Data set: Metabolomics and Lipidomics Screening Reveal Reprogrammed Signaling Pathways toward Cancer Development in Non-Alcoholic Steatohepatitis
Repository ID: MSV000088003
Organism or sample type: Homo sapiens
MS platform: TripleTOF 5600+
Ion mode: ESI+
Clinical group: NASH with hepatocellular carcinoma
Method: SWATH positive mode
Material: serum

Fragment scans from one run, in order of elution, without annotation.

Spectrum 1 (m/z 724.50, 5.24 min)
strong (>30%): 711.988 716.096 716.346 716.598 716.839 721.599 721.989
medium (5-30%): 307.041 705.294 708.350 712.302 715.100 717.092 717.361 717.981 720.338 722.089 722.339

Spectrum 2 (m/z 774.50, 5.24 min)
strong (>30%): 307.047 751.037 756.834 758.221 758.372 758.627 759.210 764.371 765.337 765.673 766.006 766.349 771.795 772.316
medium (5-30%): 751.339 758.870 768.872 770.656

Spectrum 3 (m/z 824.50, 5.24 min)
strong (>30%): 307.042 551.524 804.549 806.649 807.333 807.851 808.028 808.366 808.705 815.706 819.338 820.264 821.356 821.716 822.044 822.365
medium (5-30%): 810.624 817.232

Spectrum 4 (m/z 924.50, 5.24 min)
strong (>30%): 307.045 900.776 901.100 901.432 901.773 908.089 909.417 912.756 914.083 914.420 921.414 922.098
medium (5-30%): 902.111 905.843 908.437 911.123 913.099 916.083

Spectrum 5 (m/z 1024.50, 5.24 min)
strong (>30%): 307.044 366.136 657.234 954.412 989.741 993.690 1002.428 1002.757 1004.452 1008.780 1009.772 1010.426 1010.788 1011.169 1011.493 1011.820 1012.130 1017.397

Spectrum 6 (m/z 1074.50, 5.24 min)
strong (>30%): 307.045 657.249 1036.381 1051.420 1051.479 1056.477 1056.817 1057.461 1058.419 1059.872 1060.322 1060.444 1063.415 1064.009 1065.935 1066.415 1068.981 1072.456

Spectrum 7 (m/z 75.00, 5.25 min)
strong (>30%): 59.049 60.045
medium (5-30%): 53.000 55.052 56.049 61.033 69.043
weak (<5%): 51.023 53.036 54.007 58.027 60.079 65.036 67.049 70.068 72.045 72.079 73.063

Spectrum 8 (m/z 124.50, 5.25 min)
strong (>30%): 58.065 59.048 65.038 70.063 73.065 77.037 84.043 86.095 91.052 118.084 119.033
medium (5-30%): 55.053 59.070 69.070 81.069 86.059 110.034 121.026

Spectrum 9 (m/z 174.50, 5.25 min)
strong (>30%): 72.080 113.106 135.043 136.039 159.112
medium (5-30%): 55.053 91.053 107.048 118.085 123.044 136.075 149.024 160.115 162.114 163.039 165.057 169.035 171.114

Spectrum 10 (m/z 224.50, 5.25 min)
strong (>30%): 70.066 85.028 93.071 119.016 142.086 149.023 158.068 165.054 205.160 218.139 219.174 220.183
medium (5-30%): 130.064 157.077 159.065 175.089 177.129 206.162

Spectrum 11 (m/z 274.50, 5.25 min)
strong (>30%): 137.046 149.024
medium (5-30%): 84.045 121.029 138.048 150.027 152.058 159.027 169.060 175.118 205.085 230.139 258.133
weak (<5%): 72.081 112.049 119.039 129.103 255.108

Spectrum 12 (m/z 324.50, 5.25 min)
strong (>30%): 307.043
medium (5-30%): 133.098 136.073 137.044 159.026 159.112 175.001 181.096 209.103 267.170 291.071 301.138 306.083 308.046 309.044 316.132 321.900 322.187

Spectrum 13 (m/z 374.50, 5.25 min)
strong (>30%): 266.999 355.071 356.071 371.101
medium (5-30%): 73.046 136.067 137.046 149.023 250.969 268.002 268.990 281.055 352.190 357.068 365.175 367.119 371.239 372.105

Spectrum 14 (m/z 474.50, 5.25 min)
strong (>30%): 147.067 221.084 341.020 342.018 429.092 445.121 446.121 447.118
medium (5-30%): 207.033 281.053 291.073 295.111 307.048 343.019 369.118 430.092 431.098 462.145

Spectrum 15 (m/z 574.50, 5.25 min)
strong (>30%): 291.068 307.044
medium (5-30%): 159.024 296.080 301.111 308.041 309.046 372.192 440.179 445.252 551.496 556.280 557.275 559.151 567.519 569.241 570.165 572.485

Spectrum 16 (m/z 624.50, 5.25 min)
strong (>30%): 355.070 610.179 611.183 612.212 618.249
medium (5-30%): 221.082 281.049 356.072 357.069 400.980 601.276 607.294 613.184 613.251 616.802 617.244 619.272 620.423

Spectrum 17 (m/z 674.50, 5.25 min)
strong (>30%): 217.082 221.085 281.047 341.016 342.023 343.015 355.073 429.095 634.228 640.251 641.241 649.099 651.110 656.213 662.229 665.832 667.281 672.288

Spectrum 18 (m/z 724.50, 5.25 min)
strong (>30%): 704.299 704.711 713.665 715.663 716.086 716.350 716.599 716.848 718.177 722.315 722.604
medium (5-30%): 274.104 307.044 447.138 705.645 708.311 711.249 721.834

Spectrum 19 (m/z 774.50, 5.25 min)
strong (>30%): 751.029 758.364 758.625 759.366 765.346 765.681 765.995 766.338 766.663 771.814 772.314 772.652
medium (5-30%): 751.365 753.607 759.128 759.214 768.875 772.821

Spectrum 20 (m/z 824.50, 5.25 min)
strong (>30%): 307.048 806.268 807.210 807.323 808.031 808.365 809.036 814.344 815.264 816.240 821.712
medium (5-30%): 551.492 805.738 807.813 808.694 814.669 818.378 822.383

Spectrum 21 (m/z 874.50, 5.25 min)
strong (>30%): 307.050 551.462 577.513 579.532 580.543 603.533 849.720 851.475 851.789 854.750 856.332 859.811 862.339 863.197 864.725 867.758 868.112 872.397

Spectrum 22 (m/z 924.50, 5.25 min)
strong (>30%): 307.048 900.767 901.101 901.429 902.104 902.798 907.073 907.418 908.081 908.418 910.244 910.805 913.763 914.438 915.131 921.430 922.032 922.914

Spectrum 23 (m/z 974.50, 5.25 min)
strong (>30%): 954.457 954.793 955.123 955.464 968.131 968.458 969.131
medium (5-30%): 955.790 956.129 961.796 962.115 962.452 962.781 967.100 967.443 967.783 968.795 969.463

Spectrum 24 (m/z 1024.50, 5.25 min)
strong (>30%): 307.043 657.222 997.148 1001.734 1004.491 1004.809 1006.171 1007.412 1008.972 1010.812 1011.151 1011.489 1011.807 1012.481 1015.422 1017.166 1018.485 1018.807

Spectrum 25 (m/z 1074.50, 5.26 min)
strong (>30%): 307.042 308.045 657.248 1004.796 1011.504 1015.730 1036.826 1051.772 1056.724 1057.413 1060.308 1065.764 1067.481
medium (5-30%): 948.444 1065.441 1065.985 1069.455 1072.515

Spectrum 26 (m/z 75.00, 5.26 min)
strong (>30%): 59.049
medium (5-30%): 51.022 53.001 60.044 61.029 69.043 72.044
weak (<5%): 52.027 53.039 54.006 55.052 56.049 57.058 65.038 70.065 72.082

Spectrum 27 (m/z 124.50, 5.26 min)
strong (>30%): 55.022 58.064 59.048 65.037 73.062 77.037 79.053 84.044 86.060 86.095 91.054 93.046 94.039 110.032 118.085 119.034
medium (5-30%): 70.064 81.069

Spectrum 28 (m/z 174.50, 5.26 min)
strong (>30%): 55.054 72.081 113.109 135.045 136.041 153.067 159.114
medium (5-30%): 91.052 107.048 108.046 123.046 136.075 149.025 154.059 160.117 165.055 169.036 171.113

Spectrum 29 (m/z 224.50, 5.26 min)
strong (>30%): 58.065 70.065 77.038 85.028 91.053 93.070 119.016 130.065 142.086 149.023 165.054 205.159 218.137
medium (5-30%): 71.053 129.070 145.102 204.132 220.181

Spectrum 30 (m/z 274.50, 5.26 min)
strong (>30%): 137.044 149.022
medium (5-30%): 138.045 150.025 152.055 159.026 175.115 258.131
weak (<5%): 72.079 84.044 85.026 121.027 141.063 158.090 169.058 205.086 230.139 255.157

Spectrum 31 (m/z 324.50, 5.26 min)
strong (>30%): 307.042
medium (5-30%): 136.071 159.111 175.001 181.091 197.923 261.085 291.070 306.145 308.045 309.043 311.129 315.170 316.143 317.134 320.150 321.125 322.185

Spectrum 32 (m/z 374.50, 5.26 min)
strong (>30%): 149.023 266.999 355.070 356.072 371.104
medium (5-30%): 73.045 167.033 199.926 268.996 281.049 351.119 351.212 352.187 357.069 365.177 367.167 371.241 372.101

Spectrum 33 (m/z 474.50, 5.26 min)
strong (>30%): 147.066 207.032 221.085 281.051 341.018 342.023 429.093 445.121
medium (5-30%): 73.047 223.077 324.984 343.016 369.122 370.122 430.092 446.117 447.121 459.168

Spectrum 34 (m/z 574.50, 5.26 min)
strong (>30%): 159.026 175.116 291.069 301.114 307.045 354.178 445.248 556.278 557.283
medium (5-30%): 243.141 255.107 283.106 341.107 372.199 374.202 383.195 537.249 558.254

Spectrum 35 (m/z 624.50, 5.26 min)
strong (>30%): 221.084 355.073 610.189 611.186 612.191 612.246
medium (5-30%): 281.052 341.314 356.073 400.994 601.276 605.268 613.180 613.258 614.195 618.256 619.262 620.254

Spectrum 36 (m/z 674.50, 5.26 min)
strong (>30%): 217.081 221.080 341.020 342.027 355.077 412.145 429.088 430.091 432.083 640.228 641.286 655.342 656.231 658.223 661.624 663.521 671.202
medium (5-30%): 245.085

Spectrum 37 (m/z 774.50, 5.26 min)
strong (>30%): 307.047 751.624 754.620 758.221 758.369 758.636 758.881 759.232 760.219 761.239 765.342 765.669 766.002 766.345 766.673 771.798
medium (5-30%): 764.118 770.992

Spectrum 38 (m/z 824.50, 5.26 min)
strong (>30%): 307.036 325.112 551.499 577.531 805.421 805.826 808.355 808.996 815.653 816.008 816.369 819.348 819.416 820.311 821.014 821.703 822.057 822.365

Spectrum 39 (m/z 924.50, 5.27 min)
strong (>30%): 900.775 901.105 901.447 901.749 906.252 908.237 909.096 911.448 914.900 915.070 915.448
medium (5-30%): 307.039 889.787 902.746 903.739 907.257 909.756 910.399

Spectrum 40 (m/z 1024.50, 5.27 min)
strong (>30%): 307.043 657.224 1000.744 1001.734 1003.596 1004.504 1004.811 1006.145 1006.729 1007.622 1008.363 1009.080 1010.827 1011.512 1011.806 1015.091 1021.698 1022.776

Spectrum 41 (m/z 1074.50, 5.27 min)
strong (>30%): 307.040 985.244 1056.403 1057.445 1058.126 1058.750
medium (5-30%): 112.895 656.213 967.967 1010.687 1023.866 1034.758 1051.112 1051.451 1064.377 1067.480 1069.834 1072.446

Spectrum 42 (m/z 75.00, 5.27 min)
strong (>30%): 59.048
medium (5-30%): 53.001 53.038 55.055 60.045 61.033 65.038 69.043 73.065
weak (<5%): 51.021 54.009 57.033 58.063 58.875 67.054 68.046 70.065 72.083

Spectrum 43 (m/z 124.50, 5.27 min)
strong (>30%): 55.018 55.054 58.064 59.049 65.037 77.038 84.044 86.060 86.097 118.086 119.038
medium (5-30%): 72.081 73.065 79.054 91.052 110.034 115.043 121.037

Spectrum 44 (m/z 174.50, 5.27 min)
strong (>30%): 72.080 135.044 136.040 153.066 159.112
medium (5-30%): 55.053 107.049 108.043 113.106 123.044 136.076 149.021 154.067 160.115 162.111 165.055 169.034 171.112

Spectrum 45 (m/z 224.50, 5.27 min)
strong (>30%): 70.064 85.027 119.016 130.065 142.086 149.023 159.065 165.055 203.082 205.160 218.139 220.183
medium (5-30%): 93.068 111.115 158.063 177.053 204.137 219.176

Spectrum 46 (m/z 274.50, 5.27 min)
strong (>30%): 137.044 149.022
medium (5-30%): 138.044 150.025 159.026 169.060 175.116 205.085 257.114 258.127
weak (<5%): 84.042 85.029 152.055 223.113 230.139 260.158 263.138 268.110

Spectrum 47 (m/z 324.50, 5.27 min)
strong (>30%): 307.047
medium (5-30%): 159.027 159.113 174.999 197.926 291.071 304.172 305.123 306.076 308.046 309.043 310.050 311.135 313.071 316.137 320.162 321.113 322.192

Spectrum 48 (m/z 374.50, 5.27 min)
strong (>30%): 267.000 352.189 355.073 356.073 357.074 371.103
medium (5-30%): 73.047 149.025 199.924 268.002 268.998 281.054 334.189 351.936 358.067 365.176 371.244 372.105

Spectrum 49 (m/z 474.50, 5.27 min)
strong (>30%): 341.018 429.089 445.116 446.120
medium (5-30%): 147.065 207.032 221.082 223.089 281.047 342.022 343.012 369.120 430.084 431.086 447.121 462.158 464.132 470.250

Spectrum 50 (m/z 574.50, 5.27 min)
strong (>30%): 291.069 307.042
medium (5-30%): 159.027 175.120 292.063 308.050 309.038 372.193 445.258 536.251 552.249 556.289 557.276 559.148 559.292 560.133 565.220 569.337

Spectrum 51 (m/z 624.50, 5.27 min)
strong (>30%): 355.068 610.178 611.179 612.178 612.246
medium (5-30%): 221.082 281.052 356.068 357.067 596.278 601.267 607.295 611.486 613.184 614.172 615.283 618.260 619.260

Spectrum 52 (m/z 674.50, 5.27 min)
strong (>30%): 341.016 355.068 429.090 430.089 634.242 650.773 655.780 656.183 656.591 657.235 658.161 661.304 662.228 662.814 663.163 665.568 665.828 666.315

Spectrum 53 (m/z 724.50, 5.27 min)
strong (>30%): 707.638 716.096 716.338 716.602 716.841 720.370 721.972 722.309 722.597
medium (5-30%): 467.381 672.182 701.958 705.286 711.638 711.981 712.715 717.097 721.823

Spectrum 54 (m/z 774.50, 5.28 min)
strong (>30%): 307.043 495.400 751.683 752.700 758.227 758.618 758.866 759.133 759.254 759.368 761.227 762.255 764.123 765.342 765.667 766.004 766.329 771.814

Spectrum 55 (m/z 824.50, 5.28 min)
strong (>30%): 356.073 642.270 767.550 802.430 808.025 809.036 811.694 814.662 815.141 815.387 817.357 818.819 820.379 821.703
medium (5-30%): 112.896 506.891 640.254 822.375

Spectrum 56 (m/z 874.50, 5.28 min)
strong (>30%): 285.964 307.043 577.522 578.533 806.385 816.388 850.789 851.480 851.771 852.695 854.752 860.871 862.144 862.334 863.551 866.744 868.408 872.361

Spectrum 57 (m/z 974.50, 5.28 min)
strong (>30%): 954.450 954.776 955.119 955.460 961.765 967.440 968.128 968.460 968.798 969.136
medium (5-30%): 307.045 957.393 962.102 962.427 962.770 969.468 969.793 972.472

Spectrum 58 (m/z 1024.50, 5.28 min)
strong (>30%): 307.048 954.791 1001.416 1002.416 1002.807 1004.818 1005.543 1010.824 1011.164 1011.829
medium (5-30%): 715.311 1008.416 1015.136 1015.442 1016.417 1016.694 1017.766 1019.596

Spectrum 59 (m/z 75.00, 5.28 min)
strong (>30%): 59.050
medium (5-30%): 53.002 55.054 60.043 61.033 69.046 70.066
weak (<5%): 53.039 58.865 65.038 72.042 72.079

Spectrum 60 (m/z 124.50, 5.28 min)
strong (>30%): 55.054 58.065 59.049 65.038 73.066 77.038 84.045 86.097 91.054 118.086 119.034
medium (5-30%): 55.021 79.054 81.069 86.061 110.033 115.043 121.036

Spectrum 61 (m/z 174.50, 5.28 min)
strong (>30%): 72.081 135.043 136.039 153.066 159.112
medium (5-30%): 55.054 91.054 92.049 107.047 108.045 110.060 113.107 136.075 154.066 160.115 162.114 165.054 171.112

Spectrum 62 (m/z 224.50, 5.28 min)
strong (>30%): 70.064 85.027 91.053 93.068 119.014 119.046 123.042 130.061 136.073 142.084 149.021 159.064 165.054 177.098 205.157 218.139 219.175 220.179

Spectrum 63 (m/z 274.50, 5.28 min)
strong (>30%): 137.046 149.023
medium (5-30%): 85.029 136.061 138.049 150.027 152.056 159.026 169.061 175.118 230.140 257.112 258.128
weak (<5%): 87.048 112.050 129.101 205.086 268.107

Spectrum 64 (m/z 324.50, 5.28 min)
strong (>30%): 307.045
medium (5-30%): 159.028 159.113 175.001 197.927 267.169 291.070 301.220 305.121 306.155 308.047 309.051 310.155 310.210 316.135 320.160 321.117 322.190

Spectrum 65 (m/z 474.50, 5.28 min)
strong (>30%): 341.017 342.014 429.089 430.086 445.116 446.116
medium (5-30%): 147.063 207.030 221.081 281.050 343.009 369.116 370.121 431.084 447.119 458.261 459.165 462.157

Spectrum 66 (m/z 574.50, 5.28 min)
strong (>30%): 291.071 307.044 556.287
medium (5-30%): 175.118 221.083 309.049 354.176 372.216 383.323 445.249 551.528 552.205 557.276 558.131 565.106 566.233 568.279 572.473

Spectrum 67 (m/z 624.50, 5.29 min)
strong (>30%): 355.072 610.181 611.191 612.186
medium (5-30%): 221.084 281.046 282.055 356.075 357.072 596.285 609.605 610.272 612.250 613.186 614.220 614.286 618.263 619.255

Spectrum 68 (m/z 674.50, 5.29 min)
strong (>30%): 341.013 355.067 429.090 430.087 432.077 640.214 655.280 656.215 657.565 658.291
medium (5-30%): 342.018 369.132 431.083 618.287 655.776 656.290 657.243 659.655

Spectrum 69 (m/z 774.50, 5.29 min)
strong (>30%): 751.340 752.359 758.214 758.370 760.286 765.349 765.667 766.004 766.348 768.646
medium (5-30%): 757.870 759.118 759.271 759.379 760.211 763.342 772.314 772.655

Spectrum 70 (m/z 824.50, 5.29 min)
strong (>30%): 307.048 551.472 621.563 801.610 805.333 807.307 808.043 808.682 809.038 815.269 815.701 816.666 818.257 819.352 819.740 820.766 821.034 822.377

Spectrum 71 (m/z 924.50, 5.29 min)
strong (>30%): 307.040 606.565 900.759 901.093 901.430 901.775 908.240 908.411 910.800 911.447 911.785 914.747 915.093 916.077 921.786
medium (5-30%): 112.896 909.083 913.884

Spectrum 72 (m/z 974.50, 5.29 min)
strong (>30%): 954.458 954.787 955.119 955.447 955.781 961.784 962.108 968.127 968.456 968.792 969.135
medium (5-30%): 959.422 962.448 964.494 964.709 967.444 967.771 969.452

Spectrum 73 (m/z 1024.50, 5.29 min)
strong (>30%): 307.048 982.427 991.722 1000.829 1001.361 1004.805 1010.381 1010.846 1011.164 1011.522 1012.187 1013.436 1016.424 1017.839
medium (5-30%): 292.096 1003.094 1015.919 1017.390

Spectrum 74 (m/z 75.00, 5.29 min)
strong (>30%): 59.049 60.044
medium (5-30%): 53.002 55.053 58.029 61.034 69.043
weak (<5%): 53.038 56.049 57.033 60.079 68.998 69.071 70.062 71.051 72.045 72.079 73.063
